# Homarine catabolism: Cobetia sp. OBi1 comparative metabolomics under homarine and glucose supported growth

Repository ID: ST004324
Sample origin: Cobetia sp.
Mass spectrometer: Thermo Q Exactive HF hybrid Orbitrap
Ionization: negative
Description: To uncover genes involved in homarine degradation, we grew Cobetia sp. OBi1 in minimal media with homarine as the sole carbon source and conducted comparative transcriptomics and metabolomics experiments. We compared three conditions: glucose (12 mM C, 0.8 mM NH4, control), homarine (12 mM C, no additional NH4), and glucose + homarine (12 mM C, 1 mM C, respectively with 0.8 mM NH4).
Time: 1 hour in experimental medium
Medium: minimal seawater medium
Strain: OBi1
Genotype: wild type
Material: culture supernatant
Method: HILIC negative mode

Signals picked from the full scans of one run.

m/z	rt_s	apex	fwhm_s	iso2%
100.039	380	1.1e5	11	-
225.089	380	1.0e5	8	-
114.935	380	8.0e4	20	-
258.922	381	8.2e4	18	-
129.030	382	6.1e4	10	-
235.954	383	5.2e5	61	-
145.051	385	5.1e5	4	-
92.024	385	4.7e5	4	-
121.051	385	2.7e5	5	-
148.051	385	2.5e5	5	-
65.997	385	2.2e5	8	-
125.035	385	1.2e5	21	-
96.008	386	9.8e4	38	-
129.055	386	7.2e4	9	-
150.030	386	6.4e4	9	-
139.937	387	6.5e4	42	-
169.098	388	9.9e4	106	-
215.082	388	6.1e4	8	-
119.034	389	6.9e4	24	-
156.996	390	8.0e4	26	-
238.128	390	7.0e4	19	-
292.192	390	6.7e4	33	-
79.956	390	6.7e4	29	-
241.218	390	6.0e4	14	-
96.976	392	5.0e5	11	-
337.907	392	7.7e4	19	-
314.931	392	6.5e4	24	-
313.931	393	3.1e5	48	-
143.071	393	6.5e4	14	-
149.060	394	7.2e4	22	-
120.056	395	4.6e5	4	-
92.024	395	4.5e5	4	-
131.035	395	3.7e5	3	-
65.013	395	3.5e5	4	-
133.051	395	3.4e5	5	-
121.051	395	3.4e5	5	-
148.051	395	3.4e5	5	-
118.040	395	3.3e5	4	-
110.035	395	3.2e5	4	-
130.040	395	3.1e5	6	-
163.062	395	2.9e5	6	-
136.051	395	2.8e5	4	-
157.051	395	2.7e5	8	-
138.066	395	1.9e5	6	-
96.056	395	1.1e5	14	-
187.062	395	9.9e4	12	-
110.024	395	7.5e4	8	-
127.050	395	6.3e4	12	-
114.935	397	7.1e4	11	-
123.970	398	1.2e5	20	-
391.909	398	8.9e4	35	-
212.018	398	8.8e4	13	-
61.017	399	7.8e4	15	-
146.965	400	1.7e5	37	-
131.036	401	2.3e5	10	-
93.008	401	6.6e4	5	-
155.946	402	8.8e4	29	-
96.976	403	5.1e5	20	-
161.045	403	1.4e5	44	-
172.062	403	7.3e4	6	-
272.884	404	7.3e4	33	-
194.939	405	1.7e5	23	-
336.899	405	7.6e4	25	-
258.922	405	7.5e4	27	-
114.935	406	8.1e4	8	-
232.925	407	2.5e5	24	-
173.957	407	2.4e5	31	-
292.892	409	1.5e5	22	-
310.903	410	1.8e5	26	-
174.954	410	1.7e5	25	-
135.055	412	9.3e4	16	-
187.062	412	8.9e4	8	-
160.051	412	7.8e4	7	-
185.083	412	7.7e4	9	-
110.024	412	6.7e4	21	-
130.086	413	7.3e4	7	-
131.035	414	3.6e5	7	-
148.051	414	3.0e5	12	-
134.035	414	2.7e5	24	-
136.051	414	2.3e5	12	-
150.066	414	2.0e5	6	-
198.078	414	1.7e5	21	-
144.056	414	1.5e5	9	-
138.066	414	1.5e5	8	-
173.083	414	1.2e5	10	-
173.046	414	1.1e5	13	-
116.024	414	9.9e4	8	-
161.082	414	9.1e4	7	-
225.089	414	8.2e4	8	-
119.024	414	6.6e4	29	-
184.062	414	6.3e4	11	-
159.067	415	2.5e5	12	-
124.051	415	1.9e5	8	-
147.067	415	1.7e5	7	-
322.069	415	8.0e4	8	-
119.061	415	6.6e4	7	-
208.934	416	1.0e5	26	-
65.013	417	4.1e5	6	-
92.024	417	4.1e5	12	-
82.029	417	3.7e5	25	-
66.009	417	2.2e5	6	-
93.008	417	1.8e5	8	-
108.056	417	1.6e5	7	-
108.019	417	1.3e5	13	-
111.019	417	1.2e5	23	-
177.078	417	1.2e5	9	-
96.056	417	1.1e5	35	-
61.998	417	1.1e5	9	-
164.046	417	8.8e4	7	-
74.024	417	7.8e4	14	-
135.067	417	7.5e4	15	-
127.050	417	6.9e4	11	-
143.071	417	6.9e4	7	-
171.947	417	6.8e4	20	-
191.057	417	6.1e4	15	-
114.935	418	7.4e4	15	-
489.035	419	2.4e5	9	-
258.081	419	1.3e5	31	-
259.074	420	4.7e5	18	-
275.048	420	9.2e4	11	-
115.033	420	6.4e4	14	-
497.173	422	3.4e5	8	-
299.092	422	1.9e5	15	-
164.035	422	1.8e5	22	-
448.180	422	1.2e5	19	-
256.086	422	8.7e4	9	-
212.132	422	8.2e4	17	-
214.018	423	4.0e5	18	-
122.975	423	3.6e5	23	-
189.030	423	1.2e5	15	-
215.083	423	6.2e4	5	-
140.985	424	2.8e5	42	-
203.489	424	2.3e5	12	-
165.030	424	9.8e4	14	-
193.050	424	8.3e4	17	-
145.051	425	4.7e5	6	-
130.040	425	4.5e5	5	-
120.056	425	4.2e5	6	-
105.045	425	4.1e5	5	-
131.036	425	3.8e5	5	-
118.040	425	3.4e5	5	-
121.051	425	3.4e5	5	-
171.067	425	3.4e5	5	-
157.051	425	3.1e5	5	-
92.024	425	2.9e5	10	-
133.051	425	2.5e5	18	-
137.024	425	2.0e5	14	-
147.067	425	1.8e5	11	-
146.072	425	1.6e5	5	-
90.009	425	1.4e5	4	-
175.062	425	1.4e5	23	-
225.089	425	1.3e5	3	-
172.062	425	1.3e5	9	-
189.078	425	1.2e5	13	-
184.002	425	1.2e5	13	-
61.001	425	1.1e5	5	-
89.013	425	1.0e5	5	-
185.083	425	1.0e5	16	-
146.035	425	9.5e4	18	-
124.990	425	9.5e4	14	-
173.046	425	9.1e4	8	-
133.040	425	8.3e4	12	-
187.062	425	8.2e4	10	-
119.060	425	7.9e4	11	-
165.077	425	7.7e4	12	-
152.035	425	6.7e4	8	-
216.089	425	6.1e4	14	-
186.078	426	1.6e5	19	-
152.986	427	5.1e5	14	-
144.066	427	1.7e5	10	-
194.973	427	1.7e5	14	-
103.039	427	1.3e5	17	-
121.040	427	1.2e5	24	-
149.046	427	1.2e5	14	-
144.029	427	8.4e4	14	-
194.501	427	6.7e4	8	-
411.091	428	4.4e5	11	-
190.001	428	2.0e5	17	-
137.986	429	5.0e5	14	-
346.957	429	3.7e5	14	-
194.012	429	3.6e5	13	-
433.073	429	1.8e5	12	-
173.990	429	1.1e5	17	-
227.166	429	7.8e4	6	-
200.997	429	6.8e4	23	-
424.935	430	1.5e5	12	-
368.973	430	1.3e5	8	-
119.034	430	1.1e5	15	-
177.078	430	1.0e5	9	-
384.080	430	6.5e4	13	-
191.997	430	6.4e4	7	-
163.062	431	2.0e5	19	-
197.999	431	1.7e5	26	-
125.035	431	1.1e5	25	-
100.003	431	8.6e4	9	-
133.991	431	6.4e4	35	-
95.024	431	1.8e5	23	-
150.067	432	1.9e5	25	-
239.095	432	1.1e5	56	-
190.991	432	8.2e4	14	-
132.029	432	6.5e4	10	-
189.983	433	1.2e5	10	-
131.083	434	3.7e5	11	-
139.965	434	8.7e4	10	-
81.045	435	2.6e5	13	-
195.983	435	1.1e5	18	-
89.023	436	2.5e5	14	-
256.029	436	1.3e5	12	-
183.052	436	7.4e4	5	-
96.959	437	2.0e5	44	-
87.019	437	6.6e4	15	-
410.837	438	1.0e5	15	-
337.907	438	7.0e4	5	-
161.035	439	1.5e5	8	-
178.996	439	8.6e4	16	-
61.115	440	3.0e5	10	-
92.024	440	2.9e5	9	-
211.278	440	1.8e5	18	-
67.029	440	1.3e5	36	-
102.019	440	7.5e4	11	-
123.055	440	2.4e5	32	-
111.055	440	2.3e5	6	-
114.019	440	2.3e5	15	-
212.876	440	2.0e5	16	-
253.884	440	9.1e4	17	-
198.079	440	8.2e4	4	-
117.091	440	7.2e4	15	-
127.050	440	7.1e4	10	-
142.916	441	3.9e5	16	-
201.113	441	2.0e5	10	-
312.173	441	7.8e4	16	-
140.918	442	4.1e5	14	-
157.011	442	1.3e5	51	-
61.017	442	9.2e4	18	-
188.035	443	4.7e5	10	-
332.860	443	4.1e5	17	-
114.935	443	6.3e4	19	-
100.052	444	1.1e5	6	-
227.163	444	1.0e5	47	-
100.039	445	1.1e5	26	-
184.085	445	7.8e4	14	-
256.879	445	7.2e4	16	-
255.882	446	1.1e5	18	-
129.055	446	6.9e4	21	-
230.030	447	8.5e4	12	-
158.016	447	8.2e4	7	-
408.839	447	7.5e4	15	-
244.029	448	1.6e5	11	-
155.045	448	1.1e5	11	-
185.010	448	6.7e4	8	-
330.862	450	4.4e5	18	-
239.096	450	7.6e4	5	-
178.014	452	1.2e5	13	-
162.030	452	9.5e4	10	-
93.017	452	8.1e4	5	-
61.001	453	2.4e5	17	-
206.101	453	1.3e5	15	-
110.024	454	1.3e5	16	-
402.000	454	1.0e5	13	-
133.991	454	7.0e4	14	-
117.091	455	7.2e4	6	-
337.907	455	6.8e4	17	-
221.154	455	6.1e4	8	-
152.035	456	1.2e5	18	-
567.012	457	8.4e4	11	-
93.045	457	6.4e4	5	-
258.922	457	6.4e4	5	-
131.035	458	2.5e5	8	-
198.078	458	1.1e5	12	-
120.056	459	3.6e5	7	-
121.051	459	3.0e5	9	-
130.040	459	2.5e5	5	-
133.051	459	2.3e5	5	-
147.067	459	1.8e5	8	-
159.067	459	1.7e5	11	-
146.072	459	1.6e5	7	-
137.035	459	1.1e5	18	-
225.089	459	9.9e4	7	-
149.046	459	7.6e4	5	-
173.083	459	7.6e4	8	-
139.022	461	1.8e5	18	-
129.091	461	1.4e5	14	-
63.961	461	7.0e4	9	-
108.019	461	7.0e4	7	-
71.013	461	6.5e4	15	-
78.966	461	1.7e5	90	-
227.997	461	1.0e5	6	-
272.884	461	9.8e4	18	-
497.173	462	2.2e5	27	-
311.985	462	2.0e5	14	-
135.035	462	9.1e4	58	-
183.054	462	7.8e4	12	-
152.020	462	7.2e4	6	-
491.032	462	7.0e4	10	-
310.903	463	2.1e5	37	-
124.051	463	1.3e5	15	-
114.934	463	6.9e4	6	-
150.030	463	6.4e4	9	-
183.992	464	1.5e5	17	-
227.162	464	1.2e5	17	-
141.000	465	3.1e5	153	-
489.035	465	3.1e5	24	-
170.996	465	1.2e5	32	-
156.943	465	1.1e5	28	-
413.054	466	1.7e5	18	-
212.017	466	1.2e5	47	-
184.991	466	8.7e4	17	-
221.155	466	7.4e4	5	-
155.001	467	1.5e5	15	-
152.002	468	2.7e5	12	-
313.931	468	2.4e5	36	-
113.060	468	9.2e4	15	-
100.039	468	8.0e4	19	-
169.992	468	6.7e4	10	-
299.066	468	6.3e4	11	-
412.058	469	2.7e5	34	-
91.021	469	1.4e5	33	-
87.008	469	1.2e5	9	-
230.020	469	1.1e5	19	-
118.040	470	2.8e5	4	-
93.008	470	1.1e5	21	-
187.062	470	8.6e4	12	-
174.962	470	8.4e4	8	-
161.045	470	7.9e4	19	-
258.922	471	6.6e4	11	-
168.050	472	1.1e5	54	-
61.027	472	1.1e5	54	-
117.091	472	9.8e4	55	-
312.173	472	6.1e4	17	-
77.968	473	2.0e5	199	-
102.055	473	1.7e5	149	-
212.132	473	1.2e5	17	-
227.160	473	1.0e5	16	-
283.630	473	8.4e4	66	-
118.040	474	2.3e5	7	-
79.956	474	1.6e5	14	-
188.093	474	1.1e5	17	-
82.960	474	6.6e4	10	-
311.952	475	1.9e5	13	-
272.884	475	1.4e5	20	-
108.044	475	6.9e4	7	-
125.035	476	1.5e5	20	-
179.997	476	8.9e4	8	-
159.968	476	8.4e4	7	-
467.907	476	7.0e4	9	-
61.001	477	2.7e5	7	-
145.051	478	5.0e5	4	-
65.013	478	4.5e5	4	-
120.959	478	3.7e5	12	-
92.024	478	3.7e5	4	-
82.029	478	3.6e5	7	-
68.013	478	3.1e5	5	-
136.051	478	3.0e5	6	-
123.055	478	2.9e5	4	-
174.954	478	2.7e5	40	-
111.055	478	2.6e5	8	-
150.067	478	2.5e5	6	-
133.051	478	2.3e5	7	-
124.051	478	2.1e5	5	-
122.035	478	2.0e5	10	-
398.068	478	8.4e4	11	-
151.025	478	7.7e4	11	-
275.048	478	7.1e4	10	-
163.062	479	3.7e5	4	-
134.035	479	3.1e5	7	-
110.035	479	2.7e5	8	-
138.066	479	2.4e5	6	-
173.082	479	1.9e5	4	-
96.008	479	9.6e4	6	-
108.056	479	9.5e4	7	-
138.940	479	8.0e4	26	-
166.050	479	7.7e4	9	-
389.930	480	2.8e5	14	-
195.906	480	1.0e5	44	-
63.961	480	6.3e4	11	-
99.044	481	1.1e5	19	-
74.993	481	8.6e4	9	-
174.961	481	7.2e4	7	-
105.018	485	1.9e5	10	-
227.162	485	9.6e4	24	-
116.034	485	2.0e5	11	-
90.009	485	9.8e4	14	-
61.001	487	3.3e5	77	-
143.034	487	2.7e5	14	-
246.008	487	9.0e4	14	-
239.096	488	9.8e4	15	-
61.027	488	9.2e4	33	-
154.087	488	9.2e4	30	-
92.024	489	5.1e5	13	-
65.013	489	4.7e5	4	-
82.029	489	3.6e5	4	-
230.013	489	2.4e5	9	-
97.040	489	1.8e5	37	-
111.019	489	1.5e5	23	-
67.029	489	1.4e5	9	-
246.057	489	1.0e5	11	-
121.040	489	1.0e5	17	-
119.061	489	7.3e4	11	-
98.966	490	1.3e5	15	-
133.040	490	7.7e4	9	-
